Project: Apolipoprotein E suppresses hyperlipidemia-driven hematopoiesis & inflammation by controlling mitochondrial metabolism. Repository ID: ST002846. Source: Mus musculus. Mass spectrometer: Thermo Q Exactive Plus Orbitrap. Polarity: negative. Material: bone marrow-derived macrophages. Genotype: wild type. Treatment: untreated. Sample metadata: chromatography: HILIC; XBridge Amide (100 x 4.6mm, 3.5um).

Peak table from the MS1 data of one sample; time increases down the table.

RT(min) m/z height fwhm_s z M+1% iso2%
11.46 200.0545 2.4e5 17 - - -
11.46 222.0299 2.3e5 15 - - -
11.46 385.1000 2.1e5 10 - - -
11.46 281.0522 2.0e5 17 - - -
11.46 422.1494 2.0e5 17 - - -
11.46 144.0671 2.0e5 17 - - -
11.46 395.1502 1.6e5 15 - - -
11.46 158.9101 1.5e5 20 - - -
11.46 303.0346 1.5e5 12 - - -
11.46 159.0667 1.5e5 18 - - -
11.46 201.0203 1.4e5 20 - - -
11.46 126.0562 1.3e5 18 - - -
11.46 186.0385 1.3e5 23 - - -
11.46 403.0662 1.3e5 12 - - -
11.46 172.0619 1.2e5 13 - - -
11.46 222.0986 1.1e5 66 - - -
11.46 366.1232 1.1e5 13 - - -
11.46 201.0383 1.1e5 12 - - -
11.46 323.1173 1.0e5 13 - - -
11.46 381.1228 7.9e4 12 - - -
11.46 381.0099 6.0e4 20 - - -
11.49 376.1023 7.2e5 12 - - -
11.49 140.9701 4.4e5 17 - - -
11.49 390.1028 2.1e5 13 - - -
11.49 379.0870 1.8e5 7 - - -
11.49 458.1055 1.6e5 10 - - -
11.49 257.0079 1.3e5 15 - - -
11.49 272.0544 1.3e5 8 - - -
11.49 332.0967 1.3e5 12 - - -
11.49 494.0877 1.1e5 13 - - -
11.49 167.0329 1.0e5 12 - - -
11.49 140.9815 1.0e5 22 - - -
11.49 446.1912 9.3e4 13 - - -
11.49 247.9714 6.5e4 13 - - -
11.49 398.0844 5.7e4 8 - - -
11.49 128.0047 5.6e4 20 - - -
11.51 308.0992 1.2e6 13 1 13 -
11.51 160.0616 3.1e5 10 - - -
11.51 412.0847 1.8e5 12 - - -
11.51 241.1198 1.1e5 13 - - -
11.51 264.1091 1.0e5 10 - - -
11.51 117.0014 8.2e4 23 - - -
11.51 174.0412 6.5e4 10 - - -
11.51 406.1655 5.5e4 15 - - -
11.51 328.0594 5.4e4 22 - - -
11.54 180.0380 3.8e5 26 - - -
11.54 197.0934 1.9e5 23 - - -
11.54 330.0813 1.2e5 13 - - -
11.54 433.1658 6.7e4 13 - - -
11.54 203.0096 6.6e4 12 - - -
11.54 217.0720 5.5e4 44 - - -
11.57 141.3654 1.1e6 27 - - -
11.57 140.8444 5.8e5 7 - - -
11.57 301.1409 2.7e5 17 - - -
11.57 94.9807 1.9e5 21 - - -
11.57 180.0882 1.4e5 33 - - -
11.57 131.0350 1.2e5 15 - - -
11.57 335.1284 9.6e4 18 - - -
11.57 236.0779 9.4e4 13 - - -
11.57 274.1045 7.6e4 10 - - -
11.57 149.9943 7.3e4 18 - - -
11.57 378.9572 6.4e4 17 - - -
11.57 367.1071 6.2e4 12 - - -
11.57 314.1250 6.2e4 13 - - -
11.60 168.0669 4.1e5 30 - - -
11.60 145.0618 3.5e5 54 - - -
11.60 163.0250 2.9e5 18 - - -
11.60 143.9918 2.5e5 23 - - -
11.60 254.9615 1.6e5 30 - - -
11.60 310.1413 1.2e5 18 - - -
11.60 169.0120 8.9e4 15 - - -
11.60 197.9940 8.0e4 32 - - -
11.60 96.0093 6.7e4 49 - - -
11.60 185.1187 6.5e4 63 - - -
11.60 283.1191 6.4e4 18 - - -
11.62 154.0625 1.1e6 40 - - -
11.62 254.9914 1.7e5 8 - - -
11.62 299.0068 1.4e5 22 - - -
11.62 239.1040 8.8e4 10 - - -
11.62 123.0121 8.2e4 7 - - -
11.62 76.9703 7.3e4 18 - - -
11.62 256.0597 6.4e4 10 - - -
11.62 141.0481 5.4e4 18 - - -
11.62 200.0931 5.4e4 18 - - -
11.68 247.0939 6.4e5 12 - - -
11.68 141.0783 4.2e5 29 - - -
11.68 269.0757 2.6e5 12 - - -
11.68 119.0255 9.8e4 56 - - -
11.68 351.0794 9.7e4 12 - - -
11.68 137.0280 9.6e4 12 - - -
11.68 118.9988 8.1e4 13 - - -
11.68 428.0596 6.5e4 15 - - -
11.68 403.1345 5.8e4 8 - - -
11.68 348.1340 5.5e4 34 - - -
11.71 321.1310 7.8e5 15 1 16 -
11.71 258.0387 3.5e5 10 - - -
11.71 346.0566 2.6e5 15 - - -
11.71 280.0208 1.1e5 10 - - -
11.71 127.0514 9.7e4 81 - - -
11.73 124.0076 3.6e5 52 - - -
11.73 104.0354 1.4e5 40 - - -
11.73 143.0234 9.4e4 19 - - -
11.76 141.0127 1.1e6 7 - - -
11.76 277.0964 2.5e5 34 - - -
11.76 217.0831 1.9e5 10 - - -
11.76 304.1154 1.8e5 12 - - -
11.76 158.9110 1.3e5 40 - - -
11.76 114.9365 1.1e5 25 - - -
11.76 436.1582 9.9e4 8 - - -
11.76 279.0935 8.6e4 29 - - -
11.76 160.9077 6.4e4 56 - - -
11.76 326.0977 5.5e4 7 - - -
11.79 225.0996 1.4e6 15 1 9 -
11.79 119.0307 8.3e4 39 - - -
11.79 152.0026 7.7e4 30 - - -
11.79 155.0656 7.7e4 23 - - -
11.82 65.0145 1.2e6 8 1 4 -
11.82 149.0093 5.5e5 12 - - -
11.82 252.9944 3.1e5 19 - - -
11.82 133.0526 1.4e5 23 - - -
11.82 170.0466 1.2e5 34 - - -
11.82 135.0304 1.2e5 49 - - -
11.82 89.0218 6.5e4 15 - - -
11.82 213.0175 6.0e4 23 - - -
11.85 170.9914 9.9e5 20 1 5 -
11.85 274.9763 2.8e5 19 - - -
11.85 200.9655 7.0e4 12 - - -
11.87 219.5628 2.6e5 10 2 26 -
11.87 440.1331 9.0e4 7 - - -
11.87 192.9732 7.9e4 17 - - -
11.87 60.9931 7.5e4 19 - - -
11.87 140.2406 7.2e4 25 - - -
11.87 146.9469 6.6e4 20 - - -
11.90 118.0512 5.1e5 57 - - -
11.90 389.1186 2.6e5 17 - - -
11.90 203.0676 2.4e5 14 - - -
11.90 253.0096 2.2e5 14 - - -
11.90 356.9801 1.4e5 22 - - -
11.90 558.0666 1.2e5 10 - - -
11.90 396.0592 1.1e5 10 - - -
11.90 225.0491 1.0e5 9 - - -
11.90 128.0102 9.2e4 51 - - -
11.90 365.0740 9.2e4 12 - - -
11.90 85.0048 7.1e4 86 - - -
11.90 179.0203 6.9e4 9 - - -
11.90 331.0627 6.7e4 32 - - -
11.90 438.9833 6.3e4 17 - - -
11.90 125.8995 6.2e4 27 - - -
11.90 335.0131 6.1e4 9 - - -
11.90 141.1397 5.6e4 17 - - -
11.90 119.1703 5.5e4 37 - - -
11.93 99.0064 3.9e5 88 - - -
11.93 141.0635 3.6e5 12 - - -
11.93 374.0771 2.6e5 10 - - -
11.93 343.0918 8.2e4 14 - - -
11.93 397.0322 7.7e4 24 - - -
11.93 158.9948 6.6e4 35 - - -
11.93 185.0571 5.6e4 10 - - -
11.96 83.0255 6.5e5 58 - - -
11.96 294.0834 1.7e5 15 - - -
11.96 165.0408 7.9e4 34 - - -
11.96 195.0514 6.5e4 36 - - -
11.96 121.9442 6.2e4 29 - - -
11.96 275.0180 6.1e4 24 - - -
11.96 137.0247 5.9e4 61 - - -
11.99 65.0145 1.2e6 14 - - -
11.99 189.0520 1.5e5 19 - - -
11.99 114.9364 1.3e5 24 - - -
11.99 211.0338 1.2e5 17 - - -
11.99 125.9005 1.0e5 32 - - -
11.99 233.0781 6.6e4 9 - - -
11.99 290.9504 6.0e4 19 - - -
11.99 146.9659 5.5e4 20 - - -
12.02 141.0126 9.3e5 17 - - -
12.02 171.0413 2.5e5 17 - - -
12.02 92.9281 2.5e5 42 - - -
12.02 119.9471 2.0e5 29 - - -
12.02 158.9118 1.4e5 26 - - -
12.02 429.0590 8.8e4 10 - - -
12.02 61.0204 6.2e4 19 - - -
12.02 217.0488 5.3e4 27 - - -
12.04 316.1158 1.3e5 12 - - -
12.04 310.9949 8.6e4 20 - - -
12.04 363.0526 7.9e4 25 - - -
12.04 312.9920 7.4e4 20 - - -
12.07 293.0289 1.0e6 22 - - -
12.07 361.0556 1.9e5 25 - - -
12.07 399.0292 8.9e4 22 - - -
12.07 124.9996 7.6e4 56 - - -
12.10 295.0259 4.2e5 22 - - -
12.10 294.0284 1.1e5 20 - - -
12.13 175.0015 9.2e5 38 1 3 -
12.13 418.0936 2.2e5 10 1 22 -
12.13 192.9677 1.4e5 44 - - -
12.13 440.0758 6.7e4 10 - - -
12.13 826.1136 6.1e4 9 - - -
12.16 744.1097 3.5e5 12 1 24 -
12.16 227.0596 1.2e5 24 - - -
12.16 398.1052 1.2e5 39 - - -
12.16 274.1046 7.3e4 10 - - -
